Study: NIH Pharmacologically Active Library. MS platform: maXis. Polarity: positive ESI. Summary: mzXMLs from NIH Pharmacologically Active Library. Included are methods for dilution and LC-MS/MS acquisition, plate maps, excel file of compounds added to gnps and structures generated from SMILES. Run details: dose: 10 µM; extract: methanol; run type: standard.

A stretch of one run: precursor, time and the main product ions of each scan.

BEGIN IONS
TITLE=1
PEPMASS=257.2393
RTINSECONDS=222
64.979 32
98.976 38
107.043 32
115.049 32
117.056 71
130.068 40
131.076 29
143.062 29
144.081 100
158.097 52
159.100 42
165.070 29
170.097 30
183.111 37
185.107 37
196.969 48
198.125 38
209.974 28
222.985 32
240.007 34
240.165 29
243.023 30
END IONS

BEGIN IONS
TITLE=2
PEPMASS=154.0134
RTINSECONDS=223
52.035 34
91.041 39
99.001 70
106.065 30
107.965 31
109.095 45
121.072 11
123.042 36
126.007 35
127.015 49
132.882 13
134.934 21
149.192 28
151.036 37
154.016 100
END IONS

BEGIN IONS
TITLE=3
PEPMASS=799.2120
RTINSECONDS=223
267.939 27
369.819 25
386.070 28
397.149 26
409.267 20
411.102 100
412.107 28
413.109 26
413.194 27
414.117 20
415.118 25
418.157 33
489.828 31
500.907 27
518.920 31
540.777 20
555.746 22
588.777 25
602.969 24
604.842 32
632.735 22
694.870 33
END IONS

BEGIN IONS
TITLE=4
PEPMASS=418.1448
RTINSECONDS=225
110.095 100
144.997 73
163.013 48
201.929 76
205.126 76
211.064 83
212.051 52
225.046 62
255.148 89
285.901 85
291.791 83
295.905 41
304.892 68
305.236 36
313.209 38
327.216 36
341.228 67
400.289 36
412.208 33
END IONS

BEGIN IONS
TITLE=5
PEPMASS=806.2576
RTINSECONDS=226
60.057 10
146.985 11
193.090 13
249.926 11
250.168 13
296.005 11
299.212 10
360.902 12
393.197 15
406.927 15
412.131 11
413.101 11
415.102 13
418.151 100
418.209 13
419.153 37
501.878 10
538.396 10
570.411 10
571.310 13
648.006 15
749.374 11
END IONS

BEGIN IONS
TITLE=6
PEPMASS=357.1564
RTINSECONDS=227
81.967 14
89.052 13
100.113 100
102.093 14
123.115 12
137.005 21
138.006 10
181.081 12
184.114 13
193.115 15
203.105 12
212.051 11
226.063 11
243.042 13
252.045 16
253.060 11
254.063 44
255.051 12
266.063 31
284.066 18
324.227 11
357.153 12
END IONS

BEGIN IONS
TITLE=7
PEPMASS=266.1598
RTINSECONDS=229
71.026 32
82.003 42
91.052 68
117.061 33
120.974 42
126.057 32
132.967 37
138.989 28
145.052 41
147.092 27
150.037 43
162.863 31
164.917 28
174.102 31
175.112 35
176.117 28
196.114 100
197.119 37
205.129 25
219.094 35
222.949 25
246.905 32
END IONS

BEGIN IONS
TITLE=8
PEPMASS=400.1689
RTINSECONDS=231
165.078 39
167.068 39
176.078 42
186.150 39
189.060 37
191.074 45
209.877 37
211.082 50
224.211 53
236.081 37
240.113 42
252.115 40
282.127 100
285.103 58
285.179 39
287.084 39
287.108 45
299.117 59
301.133 63
310.115 64
314.108 42
324.124 64
END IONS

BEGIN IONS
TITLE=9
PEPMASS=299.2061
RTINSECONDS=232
57.931 46
123.963 45
135.122 35
145.050 46
154.066 41
182.097 45
183.095 46
184.090 45
184.110 100
184.780 41
185.119 96
186.124 35
196.107 44
198.128 79
199.159 40
210.128 36
212.143 64
213.149 34
225.905 43
226.156 36
230.028 50
262.174 40
END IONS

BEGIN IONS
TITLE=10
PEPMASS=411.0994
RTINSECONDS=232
143.084 48
146.021 100
149.134 51
162.978 38
189.067 97
202.034 34
202.108 43
211.128 32
213.082 60
216.082 33
223.905 41
239.090 76
277.076 37
279.214 43
308.238 45
323.236 34
324.213 35
335.149 34
341.229 45
343.213 47
348.822 41
409.276 33
END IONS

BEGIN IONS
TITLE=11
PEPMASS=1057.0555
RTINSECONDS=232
135.034 29
165.068 35
175.031 31
289.203 35
530.799 34
640.939 28
661.816 42
662.733 34
699.786 31
707.706 29
780.694 31
784.384 33
789.029 42
799.992 29
802.363 48
836.761 32
840.703 30
862.893 29
886.036 29
905.096 39
943.999 100
945.045 33
END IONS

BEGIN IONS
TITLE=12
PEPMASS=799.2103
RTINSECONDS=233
211.788 5
223.158 4
249.832 5
271.037 4
277.123 5
283.253 5
302.828 4
328.193 4
328.680 4
411.104 100
412.110 24
413.104 20
414.111 9
439.127 5
478.930 5
481.713 6
508.895 4
565.389 6
624.801 5
END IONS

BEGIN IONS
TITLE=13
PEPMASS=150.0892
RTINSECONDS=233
75.995 32
76.980 29
103.875 32
105.075 22
106.064 100
107.065 33
108.083 23
117.052 13
132.083 36
END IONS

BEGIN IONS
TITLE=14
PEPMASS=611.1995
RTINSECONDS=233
124.120 21
161.067 21
179.918 24
202.042 18
218.864 18
221.925 18
222.142 31
223.095 64
224.092 17
225.092 20
226.102 18
245.148 18
312.882 18
395.344 23
405.856 26
410.828 19
411.104 100
412.109 34
413.108 36
414.118 17
415.172 19
470.793 22
END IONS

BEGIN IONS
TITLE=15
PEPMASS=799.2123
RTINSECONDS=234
411.107 100
412.110 25
413.105 33
413.266 7
414.108 8
END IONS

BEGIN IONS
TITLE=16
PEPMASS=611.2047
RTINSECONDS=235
135.045 59
136.048 25
139.873 28
155.032 25
210.093 30
221.112 29
222.144 65
223.093 52
249.115 25
283.980 32
291.053 25
300.097 27
372.892 30
379.947 35
396.860 38
411.108 100
412.093 50
413.098 47
436.228 25
473.084 27
492.333 30
546.979 27
END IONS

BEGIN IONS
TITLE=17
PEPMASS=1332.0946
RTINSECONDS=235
147.000 15
176.072 13
212.265 14
241.113 13
298.830 16
316.207 13
345.702 19
390.943 15
410.855 13
411.107 100
412.105 36
413.100 89
414.109 13
426.757 16
429.108 17
704.675 20
855.215 13
858.221 21
866.937 15
943.975 25
944.995 17
1190.734 14
END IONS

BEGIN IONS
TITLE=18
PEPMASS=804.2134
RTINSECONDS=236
222.142 5
230.997 5
251.255 5
275.775 5
289.968 7
305.365 7
315.125 5
328.384 6
333.300 5
358.023 5
371.275 5
411.108 95
412.111 48
413.105 100
413.263 9
414.108 49
415.108 26
431.081 5
446.797 6
467.805 5
546.030 5
600.840 5
END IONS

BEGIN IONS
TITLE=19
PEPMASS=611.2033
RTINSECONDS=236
131.005 43
135.045 36
157.932 35
197.902 56
221.114 39
222.150 67
223.089 70
223.154 43
224.095 35
312.065 38
312.881 35
318.852 54
329.951 46
340.857 44
385.863 45
411.107 100
412.754 31
413.099 32
473.860 44
497.239 36
592.265 35
607.293 38
END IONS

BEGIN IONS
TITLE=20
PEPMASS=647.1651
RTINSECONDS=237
115.065 12
137.049 13
156.946 11
202.116 11
242.087 11
257.123 15
259.061 25
259.141 14
260.053 12
275.141 11
279.896 11
282.991 11
390.290 13
411.110 100
412.110 60
413.100 37
414.132 14
447.791 11
473.089 12
504.259 11
549.384 15
567.165 11
END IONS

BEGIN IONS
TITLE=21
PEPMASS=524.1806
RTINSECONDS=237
88.041 52
136.072 75
219.091 40
235.057 44
240.054 36
271.748 51
288.151 37
308.832 42
317.160 34
327.051 37
341.232 62
346.017 57
359.063 51
359.878 45
384.207 54
387.033 47
395.474 58
398.854 47
411.109 100
413.175 57
486.280 46
517.131 45
END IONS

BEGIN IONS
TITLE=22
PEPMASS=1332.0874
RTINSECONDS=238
55.944 10
158.962 12
245.306 22
338.667 12
409.743 10
411.103 100
411.191 10
412.110 34
413.105 57
414.114 18
414.260 17
415.111 14
429.112 14
588.667 11
616.115 11
782.724 14
834.649 12
933.787 11
943.967 12
944.008 17
944.977 16
960.493 12
END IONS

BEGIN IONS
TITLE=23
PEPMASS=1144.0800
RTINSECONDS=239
203.082 12
222.151 13
223.093 100
225.098 12
260.112 11
380.005 10
417.023 10
612.917 10
648.154 13
694.304 14
696.813 10
714.749 16
731.679 11
765.611 11
783.146 10
835.136 12
841.701 9
847.821 10
857.830 13
881.662 9
943.995 16
1139.652 13
END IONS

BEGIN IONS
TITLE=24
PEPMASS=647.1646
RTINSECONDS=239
198.970 39
214.085 43
247.897 53
259.058 100
260.058 40
303.125 46
332.871 46
363.834 35
365.453 40
400.142 42
400.273 58
410.867 34
416.925 54
418.084 39
418.805 50
454.788 39
463.085 42
489.889 38
549.071 36
550.070 42
564.451 47
624.785 35
END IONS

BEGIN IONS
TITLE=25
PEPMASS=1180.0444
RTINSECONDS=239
75.892 24
129.984 19
202.017 15
219.097 14
224.095 13
231.061 19
259.056 100
260.050 28
320.982 16
411.109 16
472.959 14
602.715 20
736.160 17
763.052 14
895.915 16
943.986 30
944.062 16
944.539 26
946.026 16
1030.535 16
1082.461 15
1135.758 14
END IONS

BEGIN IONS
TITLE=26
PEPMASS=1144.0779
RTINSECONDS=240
190.826 13
223.093 100
224.101 22
225.119 16
225.145 18
259.060 16
455.331 16
492.956 18
636.737 14
638.868 15
662.691 13
699.785 23
700.233 13
812.400 14
860.619 13
864.600 14
880.994 14
886.734 15
943.957 14
944.989 18
949.764 14
960.671 21
END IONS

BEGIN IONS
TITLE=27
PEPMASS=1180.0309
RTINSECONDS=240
137.896 24
259.054 100
260.059 21
277.056 20
301.212 15
307.204 15
457.189 15
503.967 21
614.855 21
640.771 18
655.889 16
729.188 21
783.196 17
808.711 16
818.009 13
818.083 13
824.512 15
916.532 16
943.989 25
957.379 18
986.212 16
1049.927 18
END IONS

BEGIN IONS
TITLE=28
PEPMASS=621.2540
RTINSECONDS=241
47.956 30
96.061 40
139.079 35
175.990 29
226.143 37
242.927 37
258.996 50
259.055 100
305.876 41
319.909 50
330.913 37
358.825 32
385.198 32
404.185 35
408.909 36
410.787 27
426.991 28
444.234 36
508.333 46
551.789 48
580.039 30
609.133 33
END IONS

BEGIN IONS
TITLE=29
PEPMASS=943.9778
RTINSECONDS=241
102.085 43
107.966 100
221.075 57
226.950 37
227.129 37
229.068 36
260.064 35
378.827 51
540.759 44
598.725 45
604.055 51
609.797 39
611.302 35
635.698 37
642.829 40
682.185 49
704.680 52
707.044 38
774.936 52
776.172 43
837.422 41
943.982 51
END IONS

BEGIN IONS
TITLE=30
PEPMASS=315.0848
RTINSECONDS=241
100.940 20
104.049 23
105.073 40
121.057 21
123.113 22
130.064 32
131.061 47
133.076 23
142.050 29
154.015 24
156.017 29
158.070 100
159.077 53
160.089 42
168.918 20
197.080 26
216.043 20
222.029 23
239.093 26
242.062 22
243.918 21
254.081 25
END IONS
